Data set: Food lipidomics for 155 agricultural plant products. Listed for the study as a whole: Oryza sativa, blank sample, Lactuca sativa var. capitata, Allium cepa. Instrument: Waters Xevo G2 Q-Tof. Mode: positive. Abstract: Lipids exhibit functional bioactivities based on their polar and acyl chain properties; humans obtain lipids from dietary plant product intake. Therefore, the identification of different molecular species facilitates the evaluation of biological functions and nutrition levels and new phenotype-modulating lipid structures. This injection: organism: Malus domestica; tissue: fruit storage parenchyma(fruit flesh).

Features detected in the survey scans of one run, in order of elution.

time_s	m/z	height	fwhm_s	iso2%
486	837.773	2.8e2	2	-
487	167.030	4.4e2	2	-
487	279.165	3.5e2	3	-
487	171.155	2.3e2	2	-
487	684.642	2.0e2	2	-
487	156.144	3.7e2	2	-
487	782.580	2.3e2	2	-
487	630.624	6.0e2	3	-
487	965.764	5.5e2	3	-
487	427.386	2.8e2	4	-
487	993.778	2.2e2	2	-
487	846.765	3.4e2	4	-
487	151.118	2.9e2	2	-
488	809.733	4.9e2	2	-
488	139.118	4.4e2	2	-
488	129.105	4.0e2	3	-
488	111.091	3.2e2	1	-
488	137.106	3.0e2	2	-
488	938.812	2.5e2	4	-
488	683.651	7.3e2	5	-
488	1070.357	7.2e2	4	-
488	338.338	4.0e2	4	-
488	181.126	2.4e2	3	-
488	861.770	2.4e2	3	-
488	279.160	4.8e2	2	-
488	1070.321	4.7e2	2	-
488	301.218	3.4e2	2	-
488	939.828	2.6e2	4	-
488	690.497	2.4e2	3	-
488	155.116	2.4e2	2	-
488	992.802	2.3e2	2	-
488	885.768	2.1e2	3	-
488	922.791	3.8e2	1	-
488	167.035	3.3e2	6	-
488	771.531	3.0e2	4	-
489	199.173	4.5e2	3	-
489	810.757	3.6e2	4	-
489	771.521	5.3e2	4	-
489	171.147	4.9e2	3	-
489	884.772	4.7e2	4	-
489	820.730	4.5e2	3	-
489	836.758	4.3e2	3	-
489	850.779	3.9e2	3	-
489	796.744	3.8e2	2	-
489	723.673	2.6e2	2	-
489	118.090	2.2e2	2	-
489	409.391	2.2e2	2	-
489	782.701	4.8e2	4	-
489	392.292	3.1e2	2	-
489	724.693	2.8e2	2	-
489	139.127	2.6e2	3	-
489	183.151	5.8e2	8	-
489	967.818	4.9e2	2	-
489	409.381	3.0e2	2	-
489	849.765	3.0e2	4	-
490	809.746	6.9e2	4	-
490	1069.354	6.3e2	2	-
490	847.760	5.6e2	8	-
490	797.751	4.6e2	3	-
490	279.157	3.4e2	4	-
490	392.300	2.8e2	2	-
490	177.056	2.0e2	2	-
490	796.758	4.4e2	3	-
490	427.381	4.1e2	3	-
490	128.108	3.5e2	3	-
491	846.746	5.9e2	6	-
491	1071.359	3.7e2	4	-
491	772.526	3.4e2	1	-
491	714.513	2.5e2	6	-
491	782.716	4.6e2	4	-
491	782.570	2.8e2	5	-
492	917.804	6.0e2	3	-
492	190.959	5.7e2	8	-
492	852.793	4.7e2	3	-
492	155.117	3.3e2	4	-
492	797.734	3.1e2	4	-
493	929.807	6.7e2	5	-
493	990.864	6.1e2	3	-
493	975.831	5.6e2	3	-
493	989.841	5.5e2	5	-
493	171.150	4.3e2	11	-
493	137.112	2.9e2	4	-
493	838.792	2.2e2	4	-
493	835.754	4.9e2	8	-
493	207.158	3.8e2	7	-
493	876.776	3.5e2	6	-
493	834.761	3.4e2	3	-
494	989.878	6.5e2	4	-
494	708.668	3.6e2	3	-
494	279.093	2.3e2	6	-
494	861.756	2.1e2	7	-
494	931.805	2.1e2	7	-
494	946.803	6.4e2	5	-
494	427.374	5.4e2	8	-
494	957.827	3.2e2	4	-
494	956.819	3.2e2	3	-
494	895.724	3.1e2	4	-
494	966.855	2.0e2	5	-
495	167.031	4.3e2	4	-
495	413.271	3.1e2	4	-
495	1028.894	3.0e2	5	-
496	149.024	6.3e2	8	-
496	902.810	5.0e2	7	-
496	926.824	6.8e2	3	-
496	810.743	3.9e2	5	-
496	1008.853	2.9e2	7	-
496	970.842	2.7e2	4	-
497	125.106	4.0e2	4	-
497	1007.849	2.7e2	4	-
497	706.658	2.6e2	4	-
497	419.312	2.4e2	4	-
498	151.123	6.7e2	3	-
498	942.784	5.2e2	3	-
498	926.792	4.7e2	3	-
498	949.800	3.2e2	4	-
498	155.121	3.4e2	3	-
498	1029.904	2.4e2	5	-
498	839.784	2.4e2	4	-
498	118.088	2.2e2	2	-
499	279.158	3.5e2	3	-
499	156.139	2.0e2	5	-
499	926.846	6.5e2	4	-
499	912.802	6.1e2	5	-
499	128.109	3.7e2	3	-
499	808.751	2.3e2	2	-
499	1021.837	2.2e2	3	-
499	183.142	2.1e2	5	-
499	1015.875	6.7e2	3	-
499	838.779	6.2e2	4	-
499	927.800	3.4e2	5	-
499	824.777	3.4e2	4	-
499	822.787	2.5e2	3	-
499	824.743	5.7e2	2	-
499	864.804	2.2e2	2	-
500	837.775	5.1e2	3	-
500	1014.858	3.1e2	2	-
500	810.729	2.5e2	2	-
500	714.507	2.4e2	2	-
500	125.104	2.4e2	2	-
500	688.494	2.0e2	6	-
500	967.844	5.1e2	3	-
500	952.824	2.8e2	1	-
500	672.629	3.7e2	2	-
500	866.776	3.5e2	5	-
500	139.122	3.5e2	3	-
500	865.804	3.0e2	4	-
500	811.764	2.2e2	3	-
501	798.753	3.9e2	4	-
501	449.356	2.9e2	1	-
501	863.776	2.6e2	2	-
501	860.762	2.4e2	4	-
501	837.762	5.8e2	3	-
501	171.147	5.6e2	3	-
501	183.147	4.8e2	4	-
501	758.560	4.5e2	3	-
501	965.825	4.4e2	2	-
501	142.125	4.2e2	3	-
501	810.751	3.5e2	4	-
501	155.118	3.1e2	3	-
501	834.765	3.1e2	4	-
501	952.856	2.6e2	1	-
501	207.162	2.5e2	3	-
501	927.836	2.5e2	2	-
502	190.956	6.2e2	3	-
502	199.170	3.7e2	4	-
502	279.164	5.7e2	2	-
502	338.340	2.4e2	3	-
502	823.751	7.0e2	4	-
502	167.032	4.1e2	4	-
502	850.775	3.4e2	2	-
503	864.780	7.0e2	4	-
503	966.843	4.8e2	6	-
503	886.778	2.8e2	1	-
503	872.747	4.8e2	2	-
503	927.794	3.1e2	2	-
503	877.799	2.3e2	2	-
503	156.136	3.5e2	2	-
503	992.793	2.8e2	4	-
503	125.112	2.3e2	3	-
503	169.137	6.0e2	2	-
503	183.155	4.2e2	2	-
503	900.799	3.9e2	2	-
503	167.038	3.2e2	1	-
503	810.736	2.4e2	2	-
503	825.767	2.1e2	3	-
504	167.042	3.7e2	2	-
504	952.842	2.9e2	2	-
504	965.834	3.7e2	3	-
504	714.498	3.2e2	2	-
504	863.750	2.9e2	2	-
504	763.727	2.7e2	2	-
504	129.103	3.5e2	3	-
504	155.117	3.4e2	3	-
504	137.109	2.6e2	13	-
504	125.109	3.4e2	5	-
504	865.781	2.9e2	3	-
504	688.494	2.6e2	1	-
505	171.150	5.4e2	3	-
505	139.126	3.5e2	3	-
505	762.709	3.3e2	1	-
505	892.801	2.4e2	2	-
505	914.831	2.1e2	2	-
505	392.287	5.3e2	1	-
505	925.792	5.2e2	1	-
505	1204.325	3.2e2	2	-
505	852.786	2.6e2	2	-
505	863.785	4.6e2	2	-
505	142.119	2.5e2	1	-
505	712.486	2.4e2	2	-
505	763.689	2.3e2	2	-
505	758.584	2.3e2	3	-
505	128.107	5.6e2	4	-
505	207.162	4.6e2	2	-
505	823.726	2.5e2	2	-
506	199.174	7.1e2	2	-
506	139.120	5.3e2	2	-
506	849.754	2.6e2	2	-
506	925.841	2.3e2	2	-
506	782.575	2.1e2	6	-
506	111.090	5.9e2	1	-
506	183.152	5.5e2	2	-
506	896.790	2.2e2	2	-
506	151.126	3.4e2	2	-
506	1205.315	2.3e2	1	-
506	1204.346	3.8e2	2	-
506	167.037	3.7e2	4	-
506	843.644	3.7e2	1	-
506	865.804	2.9e2	2	-
507	888.797	3.5e2	3	-
507	114.092	2.9e2	3	-
507	825.756	2.4e2	2	-
507	849.773	5.6e2	2	-
507	863.790	4.7e2	3	-
507	875.788	3.9e2	3	-
507	155.122	2.7e2	3	-
507	827.711	2.0e2	2	-
507	887.779	7.5e2	2	-
507	852.805	6.0e2	2	-
507	928.817	3.7e2	5	-
507	1203.314	3.4e2	2	-
507	413.266	2.4e2	3	-
507	157.134	2.2e2	2	-
507	129.106	3.2e2	7	-
507	994.793	2.2e2	3	-
508	890.831	5.0e2	2	-
508	964.823	3.1e2	2	-
508	928.843	2.6e2	3	-
508	864.808	4.7e2	2	-
508	151.121	3.9e2	2	-
508	486.447	3.6e2	1	-
509	1205.353	2.2e2	3	-
509	838.768	5.6e2	2	-
509	167.034	4.5e2	4	-
509	125.103	3.7e2	2	-
509	137.104	2.5e2	4	-
509	1238.134	2.5e2	2	-
509	850.790	4.9e2	8	-
509	690.491	4.5e2	2	-
509	912.801	2.8e2	3	-
510	1142.352	7.3e2	2	-
510	948.786	4.0e2	4	-
510	155.121	3.9e2	3	-
510	142.124	2.2e2	5	-
510	824.752	4.0e2	2	-
510	1145.364	4.5e2	4	-
510	851.778	2.7e2	2	-
510	279.093	2.7e2	2	-
510	158.156	2.2e2	5	-
510	1142.372	5.5e2	2	-
510	782.560	5.0e2	2	-
510	915.821	2.2e2	2	-
510	918.797	2.1e2	3	-
511	279.159	6.1e2	2	-
511	878.810	5.6e2	2	-
511	183.151	4.9e2	5	-
511	852.774	2.9e2	2	-
511	876.781	2.5e2	2	-
511	837.753	2.3e2	1	-
511	916.830	7.2e2	2	-
511	139.124	5.7e2	2	-
512	822.752	7.2e2	3	-
512	1142.345	6.5e2	2	-
512	836.760	5.8e2	4	-
512	338.345	5.8e2	1	-
512	183.146	5.4e2	5	-
512	852.814	5.1e2	3	-
512	156.141	2.9e2	5	-
512	118.090	2.8e2	1	-
512	151.096	2.3e2	2	-
512	837.779	7.2e2	3	-
512	1143.369	4.1e2	1	-
512	450.372	3.6e2	1	-
512	137.110	3.0e2	3	-
512	155.118	3.0e2	1	-
513	1144.364	6.8e2	5	-
513	301.210	4.0e2	2	-
513	993.791	2.5e2	4	-
513	888.794	2.3e2	2	-
513	915.813	5.9e2	4	-
513	199.172	2.8e2	2	-
513	878.798	2.6e2	1	-
513	917.838	2.5e2	4	-
513	866.797	2.2e2	2	-
513	796.730	2.1e2	4	-
513	190.960	6.4e2	2	-
513	852.793	4.9e2	3	-
513	207.156	3.0e2	2	-
514	811.763	7.1e2	2	-
514	111.092	3.8e2	4	-
514	864.808	2.0e2	1	-
514	837.764	6.5e2	5	-
514	942.836	3.5e2	2	-
514	279.167	2.8e2	2	-
514	853.785	2.7e2	3	-
514	727.667	3.8e2	2	-
514	301.220	3.4e2	2	-
514	796.752	2.6e2	3	-
514	450.363	2.1e2	2	-
514	669.616	2.1e2	2	-
515	151.125	6.1e2	2	-
515	863.784	2.6e2	4	-
515	729.699	2.1e2	3	-
515	850.786	6.6e2	1	-
515	171.152	4.5e2	8	-
515	877.790	4.1e2	7	-
515	864.782	4.0e2	2	-
515	879.743	3.1e2	2	-
515	669.624	2.9e2	3	-
515	941.804	6.8e2	2	-
515	837.790	5.5e2	2	-
515	850.768	2.1e2	2	-
515	727.680	3.4e2	2	-
515	167.106	2.8e2	2	-
515	853.817	2.7e2	2	-
515	129.102	2.4e2	2	-
516	450.346	3.2e2	2	-
516	994.779	2.8e2	2	-
516	195.124	2.4e2	2	-
516	427.380	6.4e2	3	-
516	878.836	2.6e2	3	-
516	838.782	5.0e2	2	-
516	279.161	4.7e2	3	-
517	712.662	5.5e2	3	-
517	392.293	4.4e2	3	-
517	990.860	3.3e2	1	-
517	209.080	2.7e2	1	-
517	199.166	2.5e2	2	-
518	943.847	5.2e2	3	-
518	114.093	5.0e2	1	-
518	837.774	7.0e2	2	-
518	167.036	4.3e2	2	-
518	942.792	2.7e2	1	-
518	941.837	6.9e2	3	-
518	758.585	3.6e2	1	-
518	878.819	2.7e2	3	-
518	301.216	4.6e2	2	-
519	943.832	4.9e2	2	-
519	279.102	4.4e2	1	-
519	1020.814	3.1e2	2	-
519	155.115	3.1e2	1	-
519	710.670	2.6e2	2	-
519	905.760	5.3e2	2	-
519	139.124	5.0e2	1	-
519	971.863	2.9e2	2	-
519	207.153	2.9e2	2	-
519	914.820	3.8e2	4	-
519	796.729	3.2e2	2	-
519	758.555	3.0e2	3	-
519	849.764	2.7e2	4	-
519	993.813	2.2e2	3	-
519	782.717	4.2e2	2	-
519	970.820	3.6e2	4	-
519	994.866	3.0e2	2	-
519	890.805	2.3e2	2	-
520	155.119	6.4e2	2	-
520	928.796	5.1e2	1	-
520	1018.895	2.2e2	2	-
520	111.093	2.0e2	2	-
520	153.091	2.0e2	2	-
520	199.176	5.0e2	1	-
520	1030.901	4.0e2	1	-
520	993.791	3.8e2	5	-
520	227.166	2.9e2	2	-
520	922.719	2.1e2	2	-
520	874.784	4.9e2	4	-
520	928.861	3.6e2	2	-
520	1016.882	5.0e2	3	-
520	808.741	3.6e2	2	-
520	863.774	2.8e2	4	-
520	279.162	2.8e2	2	-
520	142.124	2.3e2	8	-
521	183.152	4.7e2	5	-
521	864.786	3.7e2	4	-
521	878.804	3.2e2	3	-
521	837.767	3.1e2	4	-
521	156.140	2.8e2	4	-
521	137.110	2.4e2	2	-
521	927.816	3.3e2	2	-
521	839.782	3.2e2	2	-
521	207.159	2.3e2	4	-
